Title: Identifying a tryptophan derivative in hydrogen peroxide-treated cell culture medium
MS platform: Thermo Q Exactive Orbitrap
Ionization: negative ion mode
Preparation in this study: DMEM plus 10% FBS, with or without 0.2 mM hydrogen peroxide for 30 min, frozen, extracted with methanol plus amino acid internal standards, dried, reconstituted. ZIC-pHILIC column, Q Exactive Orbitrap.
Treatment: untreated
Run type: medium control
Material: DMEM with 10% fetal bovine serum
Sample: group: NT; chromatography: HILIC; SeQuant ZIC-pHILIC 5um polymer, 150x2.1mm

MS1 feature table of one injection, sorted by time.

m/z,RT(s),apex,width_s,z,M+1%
712.1077,844,3.2e4,17,-,-
307.0737,844,2.8e4,27,-,-
118.9326,844,2.5e4,14,-,-
674.0567,846,8.9e4,12,-,-
676.0536,846,8.3e4,13,-,-
677.0522,846,5.9e4,13,-,-
304.0612,846,2.9e4,10,-,-
273.0860,846,2.7e4,14,-,-
338.0213,846,2.5e4,13,-,-
307.5622,846,2.4e4,13,2,25
675.0545,848,8.9e4,14,-,-
131.0352,848,7.9e4,25,-,-
91.0290,848,7.5e4,17,-,-
114.9368,848,5.3e4,24,-,-
157.0512,848,4.9e4,8,-,-
134.0350,848,4.8e4,9,-,-
336.5241,848,4.6e4,12,-,-
90.0087,848,3.9e4,8,-,-
673.0592,848,3.7e4,13,-,-
203.7075,848,3.3e4,12,-,-
337.5225,848,3.3e4,13,-,-
709.1129,848,3.2e4,16,-,-
189.0776,848,2.8e4,24,-,-
272.0890,848,2.7e4,13,-,-
187.0618,848,2.4e4,9,-,-
116.0243,848,2.1e4,14,-,-
710.1104,849,1.1e5,16,-,-
711.1082,849,8.8e4,16,-,-
635.1232,849,5.6e4,18,1,36
611.1123,849,4.5e4,14,-,-
337.0227,849,4.3e4,12,-,-
203.3751,849,3.7e4,12,-,-
305.0588,849,3.6e4,12,-,-
610.1145,849,3.4e4,14,-,-
137.9529,849,2.7e4,14,-,-
216.9090,852,1.1e5,7,-,-
262.0699,855,3.8e4,11,-,-
261.0728,855,3.2e4,12,-,-
555.1213,855,2.3e4,11,-,-
96.9415,856,1.0e5,9,-,-
